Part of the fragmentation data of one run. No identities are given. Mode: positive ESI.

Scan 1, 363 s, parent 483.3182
>33% | 149.100; 333.244; 460.204; 465.300; 478.217; 481.291
8-33% | 107.089; 189.129; 409.351; 467.204

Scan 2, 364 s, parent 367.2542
>33% | 85.033; 264.020; 282.032; 349.237; 350.310; 355.264; 365.230
8-33% | 95.091; 107.091; 283.032

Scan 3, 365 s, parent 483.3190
>33% | 149.102; 333.244; 478.221; 481.295
8-33% | 159.125; 189.129; 282.033; 409.344; 460.201; 465.300

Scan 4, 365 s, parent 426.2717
>33% | 285.246
8-33% | 95.090; 109.105; 135.084; 147.122; 149.101; 151.079; 175.115; 254.252; 286.248

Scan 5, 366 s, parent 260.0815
>33% | 245.053
8-33% | 203.043; 216.051; 230.031; 246.056
<8% | 175.048; 200.073; 212.073; 228.052; 260.078

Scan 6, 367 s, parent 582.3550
>33% | 146.064; 174.059; 192.069
8-33% | 147.068; 162.059; 355.265
<8% | 175.061; 190.055; 193.072; 208.064

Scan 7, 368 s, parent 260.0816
>33% | 245.053
8-33% | 203.043; 216.051; 230.029; 246.057
<8% | 159.071; 175.048; 200.073; 217.056; 228.050

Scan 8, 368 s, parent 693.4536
>33% | 621.420; 622.422
<8% | 131.076; 367.245; 623.430

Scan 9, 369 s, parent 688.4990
>33% | 131.074; 621.419
8-33% | 103.080; 117.094; 132.078; 189.117
<8% | 175.137; 247.159; 367.247; 622.425

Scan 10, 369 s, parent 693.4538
>33% | 621.418; 622.422
8-33% | 623.422
<8% | 131.074; 367.245

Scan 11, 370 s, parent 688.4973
>33% | 131.074; 621.419
8-33% | 103.079; 132.077; 189.116
<8% | 117.095; 175.136; 247.157; 305.198; 357.282

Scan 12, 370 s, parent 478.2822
>33% | 158.101; 271.184
8-33% | 124.117; 149.100; 172.119; 206.103; 272.186; 413.237; 431.249; 449.258

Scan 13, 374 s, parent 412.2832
>33% | 357.280
8-33% | 109.105; 121.105; 135.121; 147.120; 149.136; 161.136; 215.183; 247.172; 358.284

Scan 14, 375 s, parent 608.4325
>33% | 357.281; 449.258
8-33% | 358.284; 431.248; 447.243; 450.262; 467.269
<8% | 359.289; 413.237; 468.271

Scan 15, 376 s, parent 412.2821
>33% | 357.280
8-33% | 133.106; 135.120; 147.120; 149.136; 161.137; 215.184; 247.170; 275.202; 358.281

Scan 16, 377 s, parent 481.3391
>33% | 306.282; 397.274
8-33% | 149.100; 184.077; 191.108; 307.285; 313.216; 398.278; 437.265; 450.267

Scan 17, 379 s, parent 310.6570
>33% | 123.049; 238.042; 248.026; 266.036
8-33% | 202.020; 204.036; 220.032; 222.047; 230.016; 240.055

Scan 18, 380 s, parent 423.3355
>33% | 149.100
8-33% | 149.138; 150.104; 189.130; 203.146
<8% | 121.105; 133.105; 159.120; 245.160; 423.330

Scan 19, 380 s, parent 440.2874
>33% | 149.100; 299.262
8-33% | 93.073; 133.104; 147.121; 159.121; 161.138; 175.118; 189.132; 300.264

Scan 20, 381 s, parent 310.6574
>33% | 238.042; 248.026; 266.037
8-33% | 123.048; 186.026; 202.021; 220.031; 222.047; 230.015; 240.057

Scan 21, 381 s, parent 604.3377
>33% | 214.051; 413.268
8-33% | 192.069; 215.054; 355.265; 414.271
<8% | 146.064; 174.059; 356.271; 431.277

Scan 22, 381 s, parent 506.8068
>33% | 248.028; 266.037; 355.265; 356.267; 357.280
8-33% | 267.040; 284.048; 431.244; 447.245; 449.260

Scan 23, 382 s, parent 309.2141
>33% | 238.041; 248.026; 266.037
8-33% | 123.048; 186.027; 202.020; 220.031; 222.047; 230.016; 240.058

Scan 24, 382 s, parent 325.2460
>33% | 153.096; 279.235; 307.229
8-33% | 121.106; 135.119; 155.110; 195.140; 196.148; 280.238; 308.230

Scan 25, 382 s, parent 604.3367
>33% | 214.051; 413.270
8-33% | 215.055; 414.270
<8% | 146.064; 174.058; 192.069; 355.264; 356.270; 431.276

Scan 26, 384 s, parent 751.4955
>33% | 679.461; 680.465
8-33% | 131.074

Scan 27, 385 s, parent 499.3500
>33% | 497.317
8-33% | 461.293; 497.806
<8% | 81.075; 131.076; 317.244; 333.242; 461.793; 462.306; 479.320

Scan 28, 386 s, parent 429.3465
>33% | 147.121; 159.120; 255.212; 303.234; 411.327; 412.330
8-33% | 109.107; 145.105; 213.167; 227.181

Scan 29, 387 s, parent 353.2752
>33% | 179.038
8-33% | 95.090; 180.043; 351.251
<8% | 79.061; 107.090; 121.106; 123.119; 135.119; 274.093

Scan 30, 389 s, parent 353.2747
>33% | 179.037
8-33% | 351.256
<8% | 105.076; 121.032; 121.104; 147.123; 149.135; 197.045; 274.100

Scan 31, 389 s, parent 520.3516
>33% | 184.077
8-33% | 104.112
<8% | 86.101; 125.004; 185.080; 258.112; 337.277; 502.331

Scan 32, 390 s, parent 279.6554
>33% | 104.112; 184.076
8-33% | 112.996; 125.005; 131.005; 136.935; 154.945; 180.961; 198.971; 216.983

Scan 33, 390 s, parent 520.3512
>33% | 184.077
8-33% | 104.112
<8% | 86.101; 125.004; 185.080; 258.112; 337.276; 502.330

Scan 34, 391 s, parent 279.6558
>33% | 104.112; 184.077
8-33% | 112.995; 125.004; 131.005; 136.936; 149.017; 154.946; 180.961; 198.972

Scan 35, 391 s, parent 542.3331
>33% | 104.111; 184.076; 483.249
8-33% | 86.102; 146.986; 337.277; 484.254; 542.327
<8% | 125.004; 539.317

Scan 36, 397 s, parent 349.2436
>33% | 91.059; 95.090; 98.980; 121.033; 123.048; 135.122; 295.162; 325.208; 333.173; 347.225

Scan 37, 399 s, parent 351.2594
>33% | 349.237
<8% | 123.049; 151.041; 179.036; 184.119; 197.046; 274.098

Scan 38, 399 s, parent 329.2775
>33% | 81.075; 95.090; 109.106; 121.106; 133.105; 135.121; 147.120; 261.225
8-33% | 107.090; 149.136

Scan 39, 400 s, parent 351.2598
>33% | 123.048; 349.237
8-33% | 333.245
<8% | 95.055; 105.072; 124.051; 137.065; 149.136; 150.056; 305.252

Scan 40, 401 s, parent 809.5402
>33% | 131.074; 483.308; 737.505
8-33% | 349.238; 351.253; 481.328; 484.314; 738.505

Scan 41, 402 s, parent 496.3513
>33% | 184.077
8-33% | 104.111
<8% | 86.102; 125.004; 185.080; 258.114; 313.276; 478.330

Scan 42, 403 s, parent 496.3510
>33% | 184.077
8-33% | 104.111
<8% | 86.101; 125.004; 185.080; 258.112; 313.276; 478.331

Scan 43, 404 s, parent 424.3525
>33% | 85.034; 149.100; 335.191; 353.200
8-33% | 150.103; 151.078; 175.115; 189.131; 203.147; 317.181

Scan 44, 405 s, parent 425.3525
>33% | 149.100
8-33% | 85.034; 150.103; 151.080; 175.116; 189.130; 203.145; 335.191
<8% | 109.106; 147.121

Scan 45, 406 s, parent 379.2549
>33% | 105.074; 107.090; 133.108; 145.107; 157.105; 159.121; 187.152; 335.192; 336.194; 353.205

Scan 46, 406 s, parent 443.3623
>33% | 149.100; 189.130
8-33% | 150.102; 151.079; 175.114; 203.146; 425.344
<8% | 121.105; 145.107; 191.109

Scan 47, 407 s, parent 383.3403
>33% | 81.075; 105.073; 121.106; 133.105; 145.105; 147.120; 157.105; 159.121; 161.136; 365.320

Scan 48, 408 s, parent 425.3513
>33% | 149.100; 189.131
8-33% | 85.034; 150.102; 175.116
<8% | 135.121; 145.106; 203.146; 309.261; 336.193

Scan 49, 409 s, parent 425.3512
>33% | 149.100; 189.131
8-33% | 150.103; 175.116; 190.135; 203.146; 337.208; 355.220
<8% | 85.034; 135.119

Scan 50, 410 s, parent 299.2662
>33% | 81.076; 83.091; 93.075; 95.090; 107.090; 109.106; 121.105; 133.106; 135.121; 147.120

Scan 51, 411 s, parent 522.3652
>33% | 184.077
8-33% | 104.112
<8% | 86.102; 125.004; 185.080; 258.113; 339.293; 504.346

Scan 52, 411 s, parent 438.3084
>33% | 266.288
8-33% | 149.101; 267.290; 284.298
<8% | 84.086; 155.015; 184.076; 199.155; 364.264; 438.302

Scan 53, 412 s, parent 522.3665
>33% | 184.077
8-33% | 104.111
<8% | 86.101; 125.003; 185.080; 258.113; 339.291; 504.346

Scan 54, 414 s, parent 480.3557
>33% | 104.112; 125.004; 184.077
8-33% | 86.101; 181.029; 240.103
<8% | 165.094; 166.067; 185.080; 356.149

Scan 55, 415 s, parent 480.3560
>33% | 104.111; 125.003; 181.029; 184.077
8-33% | 86.101; 165.097; 166.065; 240.103
<8% | 105.115; 356.150

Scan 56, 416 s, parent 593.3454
>33% | 180.105; 301.157
8-33% | 302.161
<8% | 146.064; 174.059; 181.109; 192.069; 303.170; 305.188; 466.236

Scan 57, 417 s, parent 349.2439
>33% | 123.048; 151.078; 177.107; 209.117; 217.088; 235.130; 291.161; 335.192; 337.207; 347.226

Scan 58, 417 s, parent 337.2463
>33% | 123.048
8-33% | 124.051; 305.216
<8% | 137.064; 149.062; 180.106; 261.103; 277.220; 301.157; 319.199

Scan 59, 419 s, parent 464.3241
>33% | 292.302
8-33% | 109.106; 149.100; 155.016; 189.131; 293.306; 310.312; 311.316; 315.236
<8% | 390.282

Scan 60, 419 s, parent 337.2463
>33% | 123.048
8-33% | 124.051; 305.212; 319.195
<8% | 135.122; 137.063; 149.063; 277.218; 289.153; 301.155

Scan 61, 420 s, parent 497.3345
>33% | 184.077; 495.315
8-33% | 86.101; 104.111; 125.004; 191.104; 258.120; 477.296; 479.318

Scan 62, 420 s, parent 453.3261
>33% | 95.090; 115.041; 123.048; 133.106; 137.063; 149.102; 165.095; 187.152; 317.246; 357.281

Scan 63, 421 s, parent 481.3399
>33% | 104.113; 184.077; 317.247
8-33% | 86.103; 125.004; 165.097; 181.029; 187.040; 240.101; 318.251

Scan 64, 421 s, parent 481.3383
>33% | 104.112; 125.005; 165.095; 181.028; 184.076; 187.040; 224.094; 317.247
8-33% | 240.102; 479.269

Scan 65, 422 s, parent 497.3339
>33% | 184.075; 495.311
8-33% | 104.113; 124.041; 125.003; 149.100; 258.117; 331.222; 347.255; 479.314

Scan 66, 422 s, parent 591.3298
>33% | 180.106; 301.157
8-33% | 299.142; 302.161; 303.173; 466.234
<8% | 181.109; 214.050; 304.176; 467.237

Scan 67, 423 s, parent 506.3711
>33% | 104.112; 184.076
8-33% | 86.101; 125.004; 181.030; 240.103
<8% | 131.074; 185.080; 339.293; 503.311

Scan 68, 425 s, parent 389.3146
>33% | 107.090; 133.106; 135.120; 147.121; 149.136; 161.136; 215.183; 371.296
8-33% | 95.090; 163.153

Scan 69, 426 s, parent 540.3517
>33% | 131.075; 132.105; 504.328; 504.831
8-33% | 201.098; 230.117; 418.076; 505.336; 525.118; 537.351

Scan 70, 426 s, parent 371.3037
>33% | 95.090; 107.091; 109.106; 121.105; 133.105; 135.121; 147.120; 149.136; 161.137; 215.182

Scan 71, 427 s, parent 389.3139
>33% | 133.105; 135.120; 147.121; 149.137; 161.136; 215.182; 371.296
8-33% | 95.090; 107.090; 175.152

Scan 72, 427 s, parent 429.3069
>33% | 85.034; 95.090; 119.089; 121.104; 135.083; 175.115; 189.127; 271.209; 426.359; 427.352

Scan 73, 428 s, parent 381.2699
>33% | 105.076; 109.105; 121.105; 135.121; 147.121; 159.122; 213.170; 255.214; 337.206; 353.199

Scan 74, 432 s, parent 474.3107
>33% | 438.291; 438.788
8-33% | 109.107; 131.076; 149.098; 149.137; 165.094; 201.098; 230.120; 439.296

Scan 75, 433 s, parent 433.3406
>33% | 255.213; 273.224
8-33% | 147.120; 159.120; 161.137; 173.137; 256.217; 274.227; 415.324
<8% | 135.121

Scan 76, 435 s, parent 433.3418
>33% | 255.214; 273.223
8-33% | 147.121; 159.120; 161.136; 173.135; 256.217; 274.228; 415.322
<8% | 121.106

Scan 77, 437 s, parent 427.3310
>33% | 151.079
8-33% | 152.083; 175.115; 191.110; 205.125; 339.223; 357.233
<8% | 135.120; 165.094; 340.226

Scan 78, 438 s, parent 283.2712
>33% | 281.250
8-33% | 81.075; 83.091; 93.075; 95.090; 97.069; 107.090; 121.106; 135.120; 149.137

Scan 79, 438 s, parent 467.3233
>33% | 317.247
8-33% | 151.078; 318.250; 465.296
<8% | 149.099; 152.082; 167.112; 194.130; 315.232; 357.231

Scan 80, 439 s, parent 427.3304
>33% | 151.079
8-33% | 152.082; 191.109; 205.124; 339.224; 357.233
<8% | 121.106; 135.121; 165.096; 177.095

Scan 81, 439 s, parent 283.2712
>33% | 93.075; 121.105; 135.121; 281.250
8-33% | 81.075; 83.091; 95.090; 107.090; 109.106; 149.135

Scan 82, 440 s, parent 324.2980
>33% | 81.075; 95.090; 109.105; 135.120; 293.214; 306.281
8-33% | 93.075; 107.090; 121.107; 307.276

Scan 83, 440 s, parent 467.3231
>33% | 317.248
8-33% | 151.082; 317.213; 318.249; 339.225; 465.297
<8% | 149.100; 194.129; 319.255; 465.255

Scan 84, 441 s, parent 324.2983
>33% | 81.075; 93.074; 95.090; 109.106; 306.280
8-33% | 67.060; 91.060; 107.089; 133.106; 307.267

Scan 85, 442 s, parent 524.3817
>33% | 184.077
8-33% | 104.112
<8% | 86.102; 125.005; 185.080; 258.113; 341.307; 489.325; 489.826; 506.362

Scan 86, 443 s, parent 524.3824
>33% | 184.077
8-33% | 104.111
<8% | 125.004; 131.073; 185.079; 258.115; 341.308; 489.325; 506.364

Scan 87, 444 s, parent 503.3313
>33% | 467.311; 467.814; 468.314
8-33% | 131.075; 500.377; 501.364
<8% | 103.080; 345.194; 468.817; 501.312

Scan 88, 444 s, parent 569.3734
>33% | 103.045; 117.094; 165.096; 175.137; 361.187; 419.229; 477.265; 533.345; 535.301; 540.361

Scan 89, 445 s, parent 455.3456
>33% | 115.040
8-33% | 95.093; 135.119; 149.101; 149.132; 151.081; 165.092; 185.133; 201.167

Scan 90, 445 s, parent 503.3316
>33% | 467.311; 467.815
8-33% | 131.076; 468.318; 500.384; 501.350; 501.385
<8% | 230.121; 403.233; 461.264

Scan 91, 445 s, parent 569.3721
>33% | 103.043; 117.096; 165.094; 175.139; 313.196; 361.183; 419.224; 477.262; 540.352
8-33% | 115.079

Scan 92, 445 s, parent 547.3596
>33% | 103.043; 104.112; 184.075; 487.281
8-33% | 117.095; 433.246; 488.289; 518.349; 523.333; 545.375

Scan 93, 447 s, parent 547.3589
>33% | 104.112; 184.076; 487.282
8-33% | 103.044; 117.096; 433.241; 518.355; 519.332; 523.330; 545.358

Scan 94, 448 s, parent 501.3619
>33% | 499.375; 501.357
8-33% | 467.309; 467.810; 498.368
<8% | 131.074; 413.300

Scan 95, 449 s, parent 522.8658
>33% | 184.077
8-33% | 104.112
<8% | 86.102; 185.079; 258.115; 341.308; 496.334; 496.834; 506.366; 521.296

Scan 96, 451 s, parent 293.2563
>33% | 79.060; 81.075; 91.058; 93.074; 95.090; 109.105; 123.122; 225.189; 239.203
8-33% | 97.037

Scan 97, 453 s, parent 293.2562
>33% | 81.075; 95.091; 107.089; 109.107; 121.104; 131.088; 133.104; 135.122; 225.188
8-33% | 123.120

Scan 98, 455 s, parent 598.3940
>33% | 117.095; 131.074; 175.137; 361.186; 462.265; 562.366; 562.876; 569.375; 569.878
8-33% | 313.203

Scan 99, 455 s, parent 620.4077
>33% | 117.095; 157.106; 157.126; 175.137; 333.241; 463.252; 540.008; 584.385; 584.883; 591.399

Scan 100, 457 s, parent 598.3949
>33% | 117.095; 175.137; 361.184; 419.227; 477.264; 535.315; 569.377; 569.880; 593.357; 595.459

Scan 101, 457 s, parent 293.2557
>33% | 81.075; 95.090
8-33% | 67.061; 79.059; 91.059; 93.075; 107.091; 109.105; 131.090; 149.138

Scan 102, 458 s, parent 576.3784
>33% | 576.370
<8% | 87.047; 103.043; 117.095; 175.135; 255.160; 375.201; 433.242; 491.282; 547.367

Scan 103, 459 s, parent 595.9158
>33% | 103.043; 117.095; 157.107; 175.136; 361.187; 419.230; 535.310; 569.386; 569.884; 593.349

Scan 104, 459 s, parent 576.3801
>33% | 103.044; 117.095; 175.136; 253.220; 375.199; 389.254; 491.285; 547.367; 547.870; 549.328

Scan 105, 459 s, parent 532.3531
>33% | 496.333; 496.833
8-33% | 117.095; 131.075; 497.334
<8% | 99.081; 233.181; 389.249; 447.285; 461.284

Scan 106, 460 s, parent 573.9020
>33% | 99.084; 103.043; 108.090; 117.095; 175.136; 317.159; 433.242; 491.287; 547.369; 549.321

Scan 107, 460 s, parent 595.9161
>33% | 117.095; 309.242; 592.397
8-33% | 310.245; 361.182; 419.236; 462.272; 477.274; 569.882; 594.353

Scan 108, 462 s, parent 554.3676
>33% | 117.097; 331.176; 505.325; 525.348; 525.852
8-33% | 145.088; 175.137; 389.219; 447.256; 551.340

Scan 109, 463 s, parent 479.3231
>33% | 327.195; 395.254
8-33% | 89.064; 119.089; 165.095; 211.093; 283.179; 328.196

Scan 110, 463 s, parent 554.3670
>33% | 87.048; 117.059; 117.094; 331.185; 389.218; 389.255; 447.255; 505.296; 525.353; 525.854

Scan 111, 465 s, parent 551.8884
>33% | 117.094; 131.071; 233.174; 447.260; 505.302; 525.352; 525.857

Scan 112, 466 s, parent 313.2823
>33% | 81.075; 83.091; 93.074; 95.090; 107.089; 109.106; 119.090; 121.105; 135.121; 147.121

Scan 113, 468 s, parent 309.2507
>33% | 93.074; 95.089; 105.074; 107.090; 109.105; 135.122; 151.116; 179.146; 277.217
8-33% | 133.104

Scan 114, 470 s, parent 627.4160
>33% | 103.042; 117.096; 147.069; 175.136; 335.191; 361.184; 419.227; 477.275; 535.308; 593.352

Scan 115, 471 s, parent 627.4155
>33% | 117.096; 175.136; 186.126; 263.240; 331.209; 361.187; 419.225; 477.262; 535.315; 593.347

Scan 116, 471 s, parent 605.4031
>33% | 117.095; 157.124; 165.095; 175.137; 214.050; 375.205; 433.242; 491.285; 576.388
8-33% | 549.323

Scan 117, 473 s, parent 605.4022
>33% | 165.094; 175.138; 214.051; 233.178; 433.246; 576.387; 576.889; 602.351; 603.409
8-33% | 117.094

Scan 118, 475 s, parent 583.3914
>33% | 117.095; 146.063; 175.137; 192.068; 505.311; 554.375; 554.870
8-33% | 174.053; 389.213; 447.254

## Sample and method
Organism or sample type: Mus musculus
Acquired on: impact
Time: day 64 post-infection
Infection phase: post
Material: feces
Latitude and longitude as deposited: 32.84 N, 117.26 W
Treatment: Trypanosoma cruzi infection (CL+Luc)
Extract: 50% methanol
Health: Chagas disease (infected)
Method: LC-MS C18 positive ESI, maXis Impact
Accession: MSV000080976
